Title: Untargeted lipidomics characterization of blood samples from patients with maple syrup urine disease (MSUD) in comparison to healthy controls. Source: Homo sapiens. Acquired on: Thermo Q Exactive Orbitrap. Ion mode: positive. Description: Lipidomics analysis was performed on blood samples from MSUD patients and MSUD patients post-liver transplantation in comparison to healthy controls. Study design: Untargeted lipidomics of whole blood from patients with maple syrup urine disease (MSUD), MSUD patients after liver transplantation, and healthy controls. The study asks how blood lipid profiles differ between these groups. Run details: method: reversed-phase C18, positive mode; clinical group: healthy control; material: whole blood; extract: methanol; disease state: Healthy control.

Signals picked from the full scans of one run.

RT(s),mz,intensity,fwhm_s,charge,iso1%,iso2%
17,542.8845,2.2e5,9,-,-,-
17,930.7923,2.1e5,5,-,-,-
17,726.9354,2.1e5,6,-,-,-
17,672.8081,2.0e5,5,-,-,-
17,278.8810,1.8e5,6,-,-,-
17,286.9305,1.6e5,7,-,-,-
17,380.8340,1.6e5,6,-,-,-
18,866.7623,3.0e5,5,-,-,-
18,376.8582,2.9e5,5,-,-,-
18,972.8104,2.8e5,4,-,-,-
18,906.7817,2.6e5,4,-,-,-
18,493.1824,2.5e5,9,-,-,-
18,814.7927,2.4e5,4,-,-,-
18,231.9887,2.4e5,7,-,-,-
18,318.8785,2.2e5,6,-,-,-
18,532.8433,2.2e5,5,-,-,-
18,140.9364,2.0e5,7,-,-,-
18,630.8219,1.8e5,5,-,-,-
18,628.9582,1.7e5,6,-,-,-
18,490.8091,1.5e5,6,-,-,-
19,488.2773,2.8e5,4,-,-,-
19,407.1829,2.1e5,5,-,-,-
21,228.1959,2.9e5,5,-,-,-
21,207.0507,2.6e5,11,-,-,-
21,450.3212,2.5e5,4,-,-,-
21,209.0089,2.4e5,9,-,-,-
21,251.1016,2.3e5,4,-,-,-
21,439.2092,2.0e5,6,-,-,-
21,590.2852,1.8e5,5,-,-,-
21,437.1935,1.8e5,6,-,-,-
21,376.9295,1.7e5,10,-,-,-
21,193.0350,1.5e5,8,-,-,-
21,429.2403,1.1e5,23,-,-,-
21,418.9784,1.1e5,4,-,-,-
22,389.1490,2.2e5,5,-,-,-
22,360.9553,1.6e5,10,-,-,-
22,266.1516,1.3e5,6,-,-,-
22,373.1752,1.1e5,5,-,-,-
22,416.9140,7.3e4,6,-,-,-
22,344.9812,6.5e4,9,-,-,-
